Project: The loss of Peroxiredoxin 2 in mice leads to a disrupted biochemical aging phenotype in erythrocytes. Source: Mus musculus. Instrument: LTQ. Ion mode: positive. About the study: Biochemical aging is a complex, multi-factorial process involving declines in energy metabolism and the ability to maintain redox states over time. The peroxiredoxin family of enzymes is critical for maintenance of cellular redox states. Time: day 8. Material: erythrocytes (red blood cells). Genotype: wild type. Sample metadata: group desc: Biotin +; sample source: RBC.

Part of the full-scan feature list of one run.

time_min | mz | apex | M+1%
3.42 | 192.1 | 4.2e4 | -
3.42 | 194.1 | 3.4e4 | -
3.42 | 400.2 | 7.9e3 | -
3.43 | 149.0 | 6.3e4 | -
3.43 | 146.1 | 3.0e4 | -
3.44 | 622.3 | 1.6e4 | 36
3.44 | 320.2 | 1.0e4 | -
3.44 | 387.9 | 8.9e3 | -
3.44 | 389.3 | 7.1e3 | -
3.44 | 379.0 | 6.9e3 | -
3.46 | 272.1 | 1.4e4 | -
3.46 | 408.0 | 1.2e4 | -
3.47 | 233.2 | 2.9e4 | -
3.47 | 413.0 | 7.3e3 | -
3.47 | 176.1 | 3.9e4 | -
3.47 | 251.1 | 1.8e4 | -
3.47 | 128.2 | 1.7e4 | -
3.47 | 409.0 | 9.7e3 | -
3.47 | 261.1 | 8.3e3 | -
3.48 | 161.0 | 2.7e4 | -
3.48 | 159.1 | 2.5e4 | -
3.48 | 191.1 | 1.9e4 | -
3.48 | 214.1 | 1.6e4 | -
3.48 | 297.1 | 1.1e4 | -
3.48 | 310.1 | 7.9e3 | -
3.49 | 175.0 | 3.8e4 | -
3.49 | 177.0 | 2.7e4 | -
3.49 | 120.1 | 7.6e3 | -
3.50 | 160.2 | 2.0e4 | -
3.50 | 141.2 | 1.8e4 | -
3.50 | 469.8 | 1.6e4 | -
3.50 | 464.0 | 4.0e4 | -
3.50 | 335.2 | 2.6e4 | -
3.50 | 206.1 | 2.6e4 | -
3.50 | 652.4 | 2.5e4 | 35
3.50 | 470.1 | 1.1e4 | -
3.50 | 263.1 | 7.1e3 | -
3.51 | 369.3 | 9.8e3 | -
3.51 | 370.2 | 9.4e3 | -
3.51 | 99.5 | 7.5e3 | -
3.52 | 342.1 | 1.6e4 | -
3.52 | 273.1 | 1.2e4 | -
3.52 | 118.2 | 1.7e4 | -
3.52 | 389.2 | 1.3e4 | -
3.52 | 390.4 | 1.2e4 | -
3.53 | 297.9 | 2.2e4 | -
3.53 | 216.1 | 1.9e4 | -
3.53 | 294.1 | 1.5e4 | -
3.53 | 284.1 | 1.3e4 | -
3.53 | 269.1 | 1.2e4 | -
3.53 | 363.1 | 1.0e4 | -
3.53 | 344.1 | 7.7e3 | -
3.54 | 241.0 | 3.7e4 | -
3.54 | 413.4 | 1.5e4 | -
3.54 | 319.7 | 1.3e4 | -
3.54 | 432.9 | 1.2e4 | -
3.54 | 595.9 | 5.1e4 | -
3.54 | 581.1 | 4.7e4 | 21
3.54 | 382.2 | 4.6e4 | -
3.54 | 596.8 | 4.5e4 | 40
3.54 | 426.2 | 4.3e4 | -
3.54 | 443.9 | 2.0e4 | -
3.54 | 337.1 | 1.9e4 | -
3.54 | 607.0 | 1.7e4 | 58
3.54 | 336.4 | 1.7e4 | -
3.54 | 517.7 | 1.1e4 | -
3.54 | 564.8 | 9.5e3 | -
3.54 | 572.5 | 8.6e3 | -
3.54 | 760.8 | 7.5e3 | -
3.55 | 580.1 | 6.8e4 | -
3.55 | 425.2 | 6.2e4 | -
3.55 | 427.2 | 5.9e4 | 38
3.55 | 424.2 | 5.1e4 | -
3.55 | 594.8 | 4.9e4 | -
3.55 | 416.1 | 4.6e4 | -
3.55 | 418.3 | 3.1e4 | -
3.55 | 430.4 | 3.0e4 | -
3.55 | 414.3 | 2.7e4 | -
3.55 | 431.7 | 2.2e4 | -
3.55 | 429.3 | 1.8e4 | -
3.55 | 606.1 | 1.7e4 | -
3.55 | 358.6 | 1.6e4 | -
3.55 | 600.9 | 1.4e4 | -
3.55 | 338.2 | 1.2e4 | -
3.55 | 441.3 | 9.4e3 | -
3.55 | 517.1 | 9.3e3 | -
3.55 | 618.1 | 8.9e3 | -
3.55 | 563.2 | 8.7e3 | -
3.55 | 455.0 | 8.4e3 | -
3.55 | 106.2 | 8.2e3 | -
3.55 | 561.7 | 7.1e3 | -
3.56 | 444.9 | 5.3e4 | -
3.56 | 611.8 | 4.3e4 | 46
3.56 | 376.1 | 3.8e4 | -
3.56 | 359.5 | 3.4e4 | -
3.56 | 219.1 | 3.4e4 | -
3.56 | 419.1 | 3.0e4 | -
3.56 | 281.0 | 2.7e4 | -
3.56 | 228.0 | 2.6e4 | -
3.56 | 598.8 | 1.5e4 | -
